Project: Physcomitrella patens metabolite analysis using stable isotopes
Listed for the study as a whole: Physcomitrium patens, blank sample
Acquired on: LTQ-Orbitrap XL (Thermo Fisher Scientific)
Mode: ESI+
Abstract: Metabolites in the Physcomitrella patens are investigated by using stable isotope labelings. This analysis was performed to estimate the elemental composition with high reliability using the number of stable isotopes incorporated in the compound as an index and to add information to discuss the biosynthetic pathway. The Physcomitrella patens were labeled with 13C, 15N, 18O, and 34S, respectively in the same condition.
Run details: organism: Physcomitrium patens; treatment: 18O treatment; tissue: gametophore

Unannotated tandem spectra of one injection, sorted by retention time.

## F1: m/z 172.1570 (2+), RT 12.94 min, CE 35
163.6868 (100), 142.7296 (14), 272.2909 (13), 255.1143 (11), 227.2626 (2), 55.1669 (2)

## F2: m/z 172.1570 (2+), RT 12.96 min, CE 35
163.7791 (100), 142.7795 (19), 272.2797 (14), 255.1217 (13), 89.2057 (6), 55.1701 (3), 164.7652 (3), 72.1421 (3), 256.1555 (3), 132.1444 (2), 227.1974 (2)

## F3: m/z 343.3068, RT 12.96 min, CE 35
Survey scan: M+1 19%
284.2083 (100), 227.2147 (53), 255.1375 (41), 267.3191 (7), 196.2190 (5), 212.2252 (4), 213.1612 (4), 168.0906 (3)

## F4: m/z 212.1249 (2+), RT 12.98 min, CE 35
180.2179 (100), 182.5745 (8), 364.3106 (3), 194.0845 (3)

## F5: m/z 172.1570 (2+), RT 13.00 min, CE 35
163.8314 (100), 142.7471 (14), 272.2083 (13), 255.1245 (12), 89.1994 (5), 55.1947 (3), 164.7551 (3), 72.1858 (2), 227.2751 (2), 256.1980 (2)

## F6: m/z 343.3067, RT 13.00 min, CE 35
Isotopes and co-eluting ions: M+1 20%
284.2211 (100), 227.2093 (58), 255.1877 (39), 267.3264 (6), 212.2268 (5), 213.0941 (4), 211.1406 (3), 167.9839 (3), 228.1486 (2)

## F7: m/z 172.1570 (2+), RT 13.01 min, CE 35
163.7483 (100), 142.6420 (12), 272.2542 (12), 255.1587 (12), 55.2411 (2), 227.2872 (2), 326.3589 (2)

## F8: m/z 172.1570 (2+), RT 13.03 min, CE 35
163.7802 (100), 142.7905 (16), 272.2169 (14), 255.1089 (13), 89.0784 (7), 72.1207 (3), 164.7740 (3), 227.3378 (3), 55.1666 (2), 256.2162 (2), 132.0925 (2)

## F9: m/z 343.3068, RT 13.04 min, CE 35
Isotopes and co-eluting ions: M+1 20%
284.2219 (100), 227.2602 (55), 255.0728 (37), 267.2904 (8), 212.2289 (5), 213.1374 (5), 196.1824 (4), 211.2299 (3), 168.0864 (3), 141.1269 (3)

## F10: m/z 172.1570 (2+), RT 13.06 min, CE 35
163.7820 (100), 142.7843 (16), 272.2603 (12), 255.1115 (11), 55.2598 (2), 227.3026 (2)

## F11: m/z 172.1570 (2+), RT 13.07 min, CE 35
163.8207 (100), 142.7736 (19), 272.2101 (16), 89.1339 (16), 255.1389 (14), 153.0371 (8), 132.0976 (5), 72.1304 (4), 55.1650 (3), 273.3409 (3), 227.3246 (3), 126.1381 (2), 164.7167 (2)

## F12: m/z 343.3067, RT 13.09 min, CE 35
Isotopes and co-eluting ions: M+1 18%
284.2217 (100), 227.2366 (61), 255.0871 (43), 267.2577 (11), 212.1914 (4), 228.2374 (4), 211.1083 (4), 167.9768 (3), 213.1752 (3), 324.9966 (3)

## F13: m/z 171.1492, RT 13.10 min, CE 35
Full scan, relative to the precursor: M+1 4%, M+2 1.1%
153.0236 (100), 130.0588 (4), 125.0760 (2)

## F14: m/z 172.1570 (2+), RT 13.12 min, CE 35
163.7097 (100), 272.2352 (15), 142.6596 (13), 255.1788 (13), 227.2872 (2), 89.1454 (2)

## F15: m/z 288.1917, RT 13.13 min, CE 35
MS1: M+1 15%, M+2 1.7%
271.2163 (100), 270.0449 (58), 272.8503 (23), 272.1199 (23), 264.8636 (12), 115.1177 (10), 273.9520 (9), 242.2012 (8), 244.2998 (8), 229.2754 (8), 258.1280 (8), 167.0909 (7), 203.1371 (6), 228.1081 (6), 225.7404 (5), 174.2154 (5), 283.1325 (5), 212.1633 (5), 217.9166 (4), 265.9294 (4), 261.0302 (4), 233.9608 (4), 158.9795 (4), 177.2127 (4), 187.8842 (3), 132.1620 (3), 247.2182 (3), 252.0763 (3)

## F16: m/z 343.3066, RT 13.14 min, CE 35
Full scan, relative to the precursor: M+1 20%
284.2110 (100), 227.2544 (40), 255.1216 (27), 228.1548 (7), 196.0836 (4), 213.1600 (3), 256.2737 (3), 325.1916 (2)

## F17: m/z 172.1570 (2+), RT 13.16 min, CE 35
163.7005 (100), 272.2591 (15), 142.7003 (14), 255.2239 (12), 55.2008 (2), 72.1212 (2), 227.2805 (2)

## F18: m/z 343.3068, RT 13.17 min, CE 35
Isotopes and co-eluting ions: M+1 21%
284.1610 (100), 227.2109 (47), 255.0956 (31), 267.1811 (7), 100.1294 (7), 228.1775 (6), 196.2109 (4), 212.2483 (4), 213.1115 (3), 211.1616 (3), 168.1880 (2), 256.1820 (2)

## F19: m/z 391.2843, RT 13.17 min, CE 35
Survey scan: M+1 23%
149.0446 (100), 279.0278 (32), 167.1028 (22), 259.8538 (7), 278.2797 (3), 372.9720 (3), 332.2722 (2)

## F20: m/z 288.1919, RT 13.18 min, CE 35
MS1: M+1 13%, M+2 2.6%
271.1575 (100), 270.1323 (66), 247.0124 (55), 272.0300 (35), 272.9519 (31), 265.0593 (25), 242.2508 (18), 275.1243 (13), 215.8765 (13), 279.1479 (10), 132.9669 (9), 279.7605 (9), 225.1082 (8), 265.9392 (8), 203.1101 (7), 243.2210 (7), 175.2132 (7), 84.0936 (7), 184.1323 (6), 274.0109 (6), 203.8583 (6), 199.1499 (6), 244.0457 (5), 172.1750 (5), 208.0054 (5), 229.2108 (4), 260.1988 (4), 214.9241 (4)

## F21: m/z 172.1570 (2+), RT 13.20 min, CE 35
163.7850 (100), 142.7631 (17), 272.1956 (15), 255.0895 (14), 89.1197 (6), 153.0619 (4), 72.1281 (3), 55.1642 (3), 273.2516 (3), 132.1454 (2), 227.3225 (2), 256.2552 (2)

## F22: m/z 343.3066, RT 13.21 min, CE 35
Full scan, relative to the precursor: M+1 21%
284.1901 (100), 227.2437 (50), 255.1153 (33), 267.1803 (7), 196.0519 (4), 228.2290 (4), 211.1565 (4), 213.2025 (3), 212.1866 (3), 168.0400 (2)

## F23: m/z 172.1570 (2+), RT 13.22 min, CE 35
163.7700 (100), 142.6743 (12), 272.2135 (11), 255.0744 (10), 55.1516 (2), 227.2539 (2)

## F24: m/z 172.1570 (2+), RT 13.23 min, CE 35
163.7571 (100), 142.7755 (17), 272.2441 (16), 255.1149 (13), 89.1928 (5), 153.1205 (5), 55.1893 (3), 227.2019 (3), 72.1551 (3), 132.0453 (3), 164.7573 (3), 273.2685 (2)

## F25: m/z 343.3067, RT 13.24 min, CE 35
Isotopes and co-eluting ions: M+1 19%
284.2671 (100), 227.2204 (50), 255.1591 (35), 267.2731 (7), 196.1748 (5), 212.2057 (4), 168.1311 (4), 213.1425 (4), 211.2430 (3)

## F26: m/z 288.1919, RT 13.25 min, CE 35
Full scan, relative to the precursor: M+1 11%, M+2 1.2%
271.1692 (100), 270.1407 (38), 164.0762 (26), 246.9082 (25), 272.2192 (25), 203.2100 (19), 86.0769 (16), 220.2208 (13), 204.1507 (13), 264.7368 (12), 273.1733 (11), 160.1486 (11), 279.1990 (11), 175.0773 (9), 256.3098 (9), 115.0676 (8), 244.1517 (7), 273.9531 (6), 259.2535 (6), 180.9579 (6), 243.2310 (5), 188.2421 (4), 258.1791 (4), 280.2193 (4), 192.9066 (4), 185.2310 (4), 242.1520 (4), 225.9858 (4)

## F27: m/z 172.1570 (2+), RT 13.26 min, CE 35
163.7372 (100), 272.1848 (13), 142.6607 (13), 255.0884 (11), 55.1592 (2)

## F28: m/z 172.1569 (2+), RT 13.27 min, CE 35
163.7527 (100), 142.7610 (15), 272.2072 (13), 255.0920 (12), 89.1146 (11), 153.0441 (10), 132.0527 (5), 72.0925 (4), 164.8272 (3), 273.3176 (3), 55.2000 (3), 227.3241 (2)

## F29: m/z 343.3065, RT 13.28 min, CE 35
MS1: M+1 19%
284.2245 (100), 227.2372 (53), 255.1768 (38), 267.2777 (8), 196.1272 (6), 324.9884 (6), 212.1674 (4), 167.9350 (4), 228.2814 (4), 213.2268 (3), 211.1799 (3)

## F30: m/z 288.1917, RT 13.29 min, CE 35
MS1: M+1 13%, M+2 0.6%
114.1444 (100)

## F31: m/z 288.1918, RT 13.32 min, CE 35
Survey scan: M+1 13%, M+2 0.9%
114.1546 (100)

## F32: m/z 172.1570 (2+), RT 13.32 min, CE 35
163.6826 (100), 142.7813 (15), 272.2938 (14), 255.1070 (12), 55.2171 (2), 227.2537 (2), 72.1277 (2), 326.3152 (2)

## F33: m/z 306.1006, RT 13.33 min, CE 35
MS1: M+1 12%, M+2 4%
144.0625 (100)

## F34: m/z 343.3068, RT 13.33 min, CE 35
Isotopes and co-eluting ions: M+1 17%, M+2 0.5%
284.2661 (100), 227.2349 (38), 255.1269 (32), 325.1180 (25), 195.8568 (13), 267.2817 (8), 297.1222 (6), 168.0342 (5), 213.2277 (3), 211.1760 (3), 148.1447 (2), 214.1050 (2)

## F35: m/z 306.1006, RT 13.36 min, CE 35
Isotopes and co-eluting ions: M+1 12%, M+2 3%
144.0987 (100)

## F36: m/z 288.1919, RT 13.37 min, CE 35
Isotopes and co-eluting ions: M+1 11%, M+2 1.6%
270.0255 (100), 271.0811 (65), 246.9562 (56), 272.8917 (36), 265.1539 (27), 243.0161 (26), 272.0431 (24), 175.1981 (23), 242.0145 (21), 274.0692 (21), 164.0849 (16), 258.2730 (14), 278.7783 (13), 200.1843 (13), 249.8773 (12), 226.1422 (11), 198.9119 (11), 187.2043 (10), 181.0706 (9), 244.1350 (8), 111.9386 (7), 204.1922 (7), 228.0775 (6), 252.1826 (6), 197.1207 (5), 208.0088 (5), 143.9656 (5), 280.0646 (5)

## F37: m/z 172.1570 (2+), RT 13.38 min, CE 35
163.6758 (100), 272.2547 (14), 255.1308 (10), 142.6644 (7), 72.1021 (4), 89.1836 (3), 90.2322 (3), 154.0700 (2), 148.4379 (2)

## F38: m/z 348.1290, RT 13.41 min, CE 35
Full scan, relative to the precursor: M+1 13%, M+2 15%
168.9538 (100), 151.0553 (27), 123.0201 (16), 180.1295 (10), 185.9972 (9), 330.7479 (5), 329.9909 (3), 235.0817 (3)

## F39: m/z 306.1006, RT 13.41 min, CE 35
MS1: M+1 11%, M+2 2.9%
144.0678 (100), 288.0948 (3)

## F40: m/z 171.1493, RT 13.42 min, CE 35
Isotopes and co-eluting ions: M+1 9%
89.1200 (100), 153.0533 (10)

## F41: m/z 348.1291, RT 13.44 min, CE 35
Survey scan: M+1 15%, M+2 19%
169.0198 (100), 151.1219 (23), 123.0916 (17), 180.1398 (9), 186.0547 (8), 330.8426 (4), 330.1286 (4), 235.0816 (3)

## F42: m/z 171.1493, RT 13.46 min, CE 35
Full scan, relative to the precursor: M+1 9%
89.1044 (100), 72.1040 (16), 153.1459 (10), 130.1266 (2)

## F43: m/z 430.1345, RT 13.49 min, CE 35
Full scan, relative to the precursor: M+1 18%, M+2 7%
182.0816 (100), 412.0815 (40), 165.0285 (23), 394.1339 (21), 384.2076 (18), 224.2091 (15), 136.1317 (9), 368.0911 (7), 147.0422 (6), 344.0949 (6), 350.1975 (6), 272.0910 (4), 267.2740 (4), 166.1281 (4), 326.1688 (2), 178.1277 (2)

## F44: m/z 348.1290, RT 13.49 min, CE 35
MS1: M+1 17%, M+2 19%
168.9988 (100), 151.0567 (24), 123.0595 (16), 180.1103 (9), 186.0300 (8), 330.1437 (7), 330.9027 (6)

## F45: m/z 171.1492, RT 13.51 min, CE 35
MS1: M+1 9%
72.1049 (100), 153.1727 (48), 129.9223 (10), 101.0369 (5), 111.1445 (4), 126.1049 (4), 154.1409 (4), 151.0796 (3), 139.1267 (3)

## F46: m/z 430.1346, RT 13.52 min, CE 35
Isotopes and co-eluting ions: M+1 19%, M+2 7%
182.0685 (100), 412.0849 (36), 165.0599 (25), 394.1082 (21), 384.0739 (15), 224.1028 (11), 136.1120 (10), 183.1335 (9), 413.0749 (9), 344.0129 (9), 368.0581 (8), 267.1400 (7), 350.1069 (6), 166.1660 (5), 395.1073 (5), 147.1451 (5), 272.1218 (4), 385.2065 (3), 326.1915 (3)

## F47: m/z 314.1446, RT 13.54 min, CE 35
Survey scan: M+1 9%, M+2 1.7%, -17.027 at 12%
296.7361 (100), 134.9833 (50), 295.9743 (20), 285.8066 (3), 294.9864 (2), 272.8223 (2)

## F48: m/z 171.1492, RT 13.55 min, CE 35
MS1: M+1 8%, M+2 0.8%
130.1124 (100), 143.1492 (91), 135.0376 (53), 99.0839 (41), 115.1304 (37), 84.9219 (33), 111.0615 (32), 124.9549 (32), 156.0743 (25), 154.0469 (20), 162.0381 (17), 145.1458 (14), 58.9996 (12), 152.0675 (10), 95.1296 (9), 149.8384 (8), 132.0530 (7), 139.1530 (6), 155.0186 (5), 73.8878 (4)

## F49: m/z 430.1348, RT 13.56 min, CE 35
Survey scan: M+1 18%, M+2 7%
182.0776 (100), 412.0860 (41), 165.0980 (25), 394.1155 (19), 384.1197 (15), 224.1295 (12), 136.0938 (10), 267.1192 (10), 183.1063 (9), 413.0684 (9), 344.1212 (8), 166.1687 (8), 147.0902 (7), 350.2047 (6), 368.2144 (5), 272.0728 (4), 385.1429 (4), 395.0518 (3), 376.1357 (3), 178.1700 (2)

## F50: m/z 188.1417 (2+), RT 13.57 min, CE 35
107.0833 (100), 210.1792 (82), 302.1926 (81), 232.1781 (50), 316.1756 (42), 126.2155 (37), 179.6568 (29), 317.2087 (28), 58.2025 (26), 59.1993 (24), 217.1187 (20), 158.7832 (16), 60.1837 (13), 304.2898 (10), 303.2074 (7), 218.1473 (7), 260.2226 (6), 318.2421 (6), 211.2535 (5), 234.2957 (4), 233.2305 (4), 72.1443 (4), 287.1529 (3), 108.1314 (3), 169.9729 (2)

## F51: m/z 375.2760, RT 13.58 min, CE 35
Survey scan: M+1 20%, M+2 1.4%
316.1710 (100), 260.2035 (42), 288.3003 (14)
